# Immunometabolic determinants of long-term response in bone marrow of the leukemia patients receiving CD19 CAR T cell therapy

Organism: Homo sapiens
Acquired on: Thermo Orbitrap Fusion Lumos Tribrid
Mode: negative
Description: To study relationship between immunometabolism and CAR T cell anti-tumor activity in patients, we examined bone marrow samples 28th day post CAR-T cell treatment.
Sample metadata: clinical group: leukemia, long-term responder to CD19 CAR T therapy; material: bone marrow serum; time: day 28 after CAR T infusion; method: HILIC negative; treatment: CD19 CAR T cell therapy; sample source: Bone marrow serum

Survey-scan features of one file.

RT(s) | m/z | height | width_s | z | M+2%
41 | 375.1790 | 2.4e5 | 47 | 1 | -
41 | 118.9268 | 2.4e5 | 49 | - | -
41 | 277.1830 | 2.2e5 | 48 | - | -
41 | 199.1340 | 9.5e4 | 47 | - | -
41 | 407.1879 | 8.4e4 | 47 | - | -
41 | 185.0819 | 7.7e4 | 46 | - | -
42 | 112.0153 | 4.0e5 | 48 | - | -
42 | 284.0833 | 1.1e5 | 47 | - | -
42 | 353.2161 | 8.4e4 | 47 | - | -
42 | 113.0607 | 6.6e4 | 46 | - | -
42 | 448.9339 | 1.4e5 | 3 | - | -
42 | 186.1136 | 1.3e5 | 48 | - | -
42 | 160.9114 | 1.2e5 | 50 | - | -
42 | 185.1184 | 1.2e5 | 52 | - | -
42 | 214.1448 | 8.9e4 | 48 | - | -
42 | 199.0976 | 8.0e4 | 47 | - | -
42 | 132.9234 | 7.6e4 | 47 | - | -
42 | 157.0367 | 6.8e4 | 46 | - | -
43 | 221.1547 | 1.0e6 | 48 | - | -
43 | 163.0764 | 5.7e5 | 48 | 1 | -
43 | 171.0775 | 1.7e5 | 27 | - | -
43 | 237.1089 | 1.7e5 | 48 | - | -
43 | 213.1496 | 1.6e5 | 48 | - | -
43 | 341.1959 | 1.0e5 | 48 | - | -
43 | 227.0285 | 5.7e5 | 2 | - | -
43 | 306.9854 | 4.0e5 | 3 | - | -
43 | 113.9889 | 2.9e5 | 55 | - | -
43 | 201.9575 | 2.9e5 | 48 | - | -
43 | 227.9732 | 2.0e5 | 50 | - | -
43 | 158.9451 | 1.5e5 | 47 | - | -
43 | 243.1601 | 1.5e5 | 48 | - | -
43 | 160.9433 | 1.0e5 | 47 | - | -
43 | 116.0099 | 8.1e4 | 32 | - | -
43 | 155.0714 | 7.3e4 | 46 | - | -
44 | 415.0574 | 4.3e5 | 3 | 1 | -
44 | 143.0713 | 1.4e5 | 54 | - | -
44 | 112.9991 | 1.2e5 | 47 | - | -
44 | 98.9490 | 9.9e4 | 33 | - | -
44 | 118.9327 | 9.9e4 | 46 | - | -
44 | 379.1563 | 6.7e4 | 44 | - | -
45 | 217.0423 | 1.3e5 | 48 | - | -
45 | 279.0145 | 9.5e4 | 4 | - | -
45 | 264.8908 | 1.1e6 | 3 | 1 | -
45 | 308.8405 | 8.6e5 | 3 | - | -
45 | 312.8364 | 8.3e5 | 3 | - | -
45 | 495.3154 | 8.2e5 | 3 | 1 | -
45 | 268.8858 | 3.5e5 | 3 | - | -
45 | 146.9660 | 3.3e5 | 4 | - | -
45 | 269.0780 | 3.0e5 | 3 | - | -
45 | 352.2131 | 2.4e5 | 50 | - | -
45 | 481.2998 | 2.1e5 | 2 | - | -
45 | 201.0128 | 1.9e5 | 4 | - | -
45 | 142.0296 | 1.7e5 | 3 | - | -
45 | 224.9355 | 1.5e5 | 3 | - | -
45 | 290.1761 | 1.3e5 | 48 | - | -
45 | 313.1750 | 1.1e5 | 47 | - | -
45 | 231.0331 | 9.2e4 | 5 | - | -
45 | 244.0449 | 8.2e4 | 2 | - | -
45 | 270.2157 | 7.8e4 | 47 | - | -
45 | 353.1988 | 7.6e4 | 33 | - | -
45 | 341.2698 | 7.1e4 | 7 | - | -
45 | 341.2066 | 6.8e4 | 11 | - | -
46 | 324.9959 | 8.6e5 | 3 | - | -
46 | 509.3310 | 8.5e5 | 2 | 1 | -
46 | 489.2777 | 7.3e5 | 3 | 1 | -
46 | 239.0677 | 4.2e5 | 3 | - | -
46 | 211.0248 | 2.8e5 | 3 | - | -
46 | 342.9487 | 2.7e5 | 3 | - | -
46 | 283.1106 | 2.0e5 | 3 | - | -
46 | 257.0853 | 1.6e5 | 2 | - | -
46 | 113.9943 | 1.5e5 | 10 | - | -
46 | 166.0146 | 1.3e5 | 51 | - | -
46 | 254.9610 | 1.2e5 | 45 | - | -
46 | 327.1908 | 9.0e4 | 46 | - | -
46 | 530.0615 | 8.9e4 | 3 | - | -
46 | 305.0340 | 8.8e4 | 3 | - | -
46 | 234.1582 | 7.0e4 | 47 | - | -
46 | 129.0157 | 5.0e5 | 3 | - | -
46 | 239.1290 | 1.4e5 | 48 | - | -
46 | 280.9693 | 8.2e4 | 6 | - | -
46 | 243.9166 | 6.6e4 | 9 | - | -
46 | 338.9640 | 6.6e4 | 7 | - | -
47 | 117.9286 | 9.6e5 | 48 | - | -
47 | 114.9340 | 4.6e5 | 48 | - | -
47 | 437.0552 | 4.1e5 | 3 | - | -
47 | 410.1637 | 2.8e5 | 3 | - | -
47 | 274.9980 | 2.5e5 | 3 | - | -
47 | 532.0570 | 2.4e5 | 3 | 1 | -
47 | 116.9322 | 2.0e5 | 48 | - | -
47 | 285.8879 | 1.7e5 | 48 | - | -
47 | 267.0698 | 1.7e5 | 3 | - | -
47 | 243.1795 | 1.5e5 | 48 | - | -
47 | 102.0348 | 1.5e5 | 3 | - | -
47 | 293.0129 | 1.4e5 | 3 | - | -
47 | 305.9667 | 1.4e5 | 2 | - | -
47 | 275.0232 | 1.3e5 | 4 | - | -
47 | 215.0020 | 1.2e5 | 3 | - | -
47 | 197.9867 | 1.2e5 | 3 | - | -
47 | 174.9340 | 1.0e5 | 53 | - | -
47 | 411.0941 | 7.8e4 | 33 | - | -
48 | 368.9766 | 1.1e6 | 2 | - | -
48 | 278.9159 | 7.0e5 | 3 | - | -
48 | 277.0175 | 3.2e5 | 3 | - | -
48 | 315.9745 | 2.3e5 | 2 | - | -
48 | 239.0385 | 1.8e5 | 3 | - | -
48 | 307.0285 | 1.7e5 | 3 | - | -
48 | 214.9766 | 1.5e5 | 3 | - | -
48 | 204.9811 | 1.3e5 | 3 | - | -
48 | 253.0539 | 1.2e5 | 3 | - | -
48 | 123.0451 | 1.1e5 | 4 | - | -
48 | 279.0694 | 1.1e5 | 3 | - | -
48 | 289.0540 | 1.0e5 | 3 | - | -
48 | 313.2386 | 9.7e4 | 47 | - | -
48 | 283.0648 | 9.3e4 | 2 | - | -
48 | 291.0332 | 8.0e4 | 2 | - | -
48 | 215.0382 | 9.1e5 | 3 | - | -
48 | 249.0226 | 7.4e5 | 3 | - | -
48 | 188.9864 | 3.8e5 | 2 | - | -
48 | 79.9569 | 1.5e5 | 3 | - | -
48 | 265.0541 | 1.3e5 | 3 | - | -
48 | 247.9725 | 1.1e5 | 3 | - | -
48 | 183.0564 | 9.8e4 | 5 | - | -
48 | 239.9755 | 7.7e4 | 2 | - | -
48 | 183.1027 | 6.7e4 | 47 | - | -
49 | 259.0030 | 9.3e5 | 2 | - | -
49 | 199.0071 | 8.4e5 | 3 | - | -
49 | 464.0043 | 6.5e5 | 2 | 1 | -
49 | 251.0383 | 3.6e5 | 3 | - | -
49 | 269.0491 | 2.7e5 | 2 | - | -
49 | 102.0098 | 2.1e5 | 11 | - | -
49 | 396.1466 | 1.8e5 | 36 | - | -
49 | 384.0474 | 1.7e5 | 2 | - | -
49 | 93.0094 | 1.4e5 | 7 | - | -
49 | 239.0023 | 1.1e5 | 4 | - | -
49 | 228.9742 | 1.0e5 | 3 | - | -
49 | 183.0452 | 8.8e4 | 2 | - | -
49 | 84.9907 | 7.6e4 | 9 | - | -
49 | 159.1027 | 7.6e4 | 42 | - | -
49 | 135.9710 | 7.4e4 | 47 | - | -
49 | 181.9809 | 7.2e4 | 3 | - | -
49 | 226.1450 | 6.6e4 | 47 | - | -
49 | 373.0056 | 7.6e5 | 2 | - | -
49 | 378.1018 | 6.9e5 | 3 | - | -
49 | 223.0071 | 6.6e5 | 2 | - | -
49 | 192.1155 | 2.9e5 | 2 | - | -
49 | 216.8537 | 2.2e5 | 13 | - | -
49 | 255.0335 | 2.1e5 | 3 | - | -
49 | 253.0177 | 1.8e5 | 2 | - | -
50 | 241.0177 | 2.9e5 | 2 | - | -
50 | 178.9937 | 1.4e5 | 54 | - | -
50 | 136.8917 | 2.8e5 | 9 | - | -
50 | 212.0022 | 1.7e5 | 3 | - | -
50 | 111.9473 | 1.7e5 | 2 | - | -
50 | 181.8789 | 1.1e5 | 3 | - | -
50 | 307.2668 | 7.2e4 | 4 | - | -
50 | 322.9818 | 6.9e4 | 5 | - | -
51 | 80.9652 | 1.1e6 | 2 | - | -
51 | 286.9324 | 9.1e5 | 3 | - | -
51 | 134.8947 | 8.6e5 | 7 | - | -
51 | 420.0797 | 4.8e5 | 3 | - | -
51 | 81.9531 | 4.1e5 | 2 | - | -
51 | 206.9756 | 3.6e5 | 3 | - | -
51 | 180.8829 | 3.5e5 | 3 | - | -
51 | 184.2885 | 2.8e5 | 3 | - | -
51 | 171.9836 | 2.7e5 | 3 | - | -
51 | 189.7860 | 2.6e5 | 3 | - | -
51 | 227.0020 | 2.4e5 | 3 | - | -
51 | 186.6570 | 2.3e5 | 5 | - | -
51 | 93.0346 | 2.2e5 | 2 | - | -
51 | 177.8881 | 1.4e5 | 5 | - | -
51 | 135.8949 | 1.0e5 | 7 | - | -
52 | 493.3362 | 8.6e5 | 2 | - | -
52 | 289.0753 | 7.7e5 | 2 | - | -
52 | 433.0748 | 2.4e5 | 4 | - | -
52 | 412.9780 | 2.3e5 | 5 | - | -
52 | 184.2920 | 1.9e5 | 3 | - | -
52 | 189.7825 | 1.3e5 | 4 | - | -
52 | 521.3312 | 4.5e5 | 3 | - | -
52 | 675.5218 | 1.8e5 | 2 | - | -
53 | 203.0713 | 3.8e5 | 2 | - | -
53 | 149.0096 | 3.7e5 | 5 | - | -
53 | 180.8789 | 1.2e5 | 4 | - | -
53 | 171.0775 | 1.1e5 | 4 | - | -
53 | 392.1176 | 1.0e5 | 2 | - | -
53 | 199.8812 | 5.4e5 | 3 | - | -
53 | 267.9720 | 4.8e5 | 3 | - | -
53 | 158.9011 | 4.1e5 | 3 | - | -
53 | 162.9825 | 3.5e5 | 3 | - | -
53 | 178.8805 | 2.8e5 | 5 | - | -
53 | 229.8610 | 2.8e5 | 3 | - | -
53 | 286.9563 | 2.6e5 | 4 | - | -
53 | 287.8362 | 2.5e5 | 3 | - | -
53 | 695.3130 | 1.9e5 | 2 | - | -
53 | 155.9065 | 1.6e5 | 3 | - | -
53 | 159.8968 | 1.6e5 | 2 | - | -
53 | 326.9250 | 1.4e5 | 5 | - | -
53 | 183.0054 | 1.3e5 | 2 | - | -
53 | 324.8410 | 1.0e5 | 3 | - | -
53 | 118.9926 | 1.0e5 | 7 | - | -
53 | 200.9195 | 9.6e4 | 4 | - | -
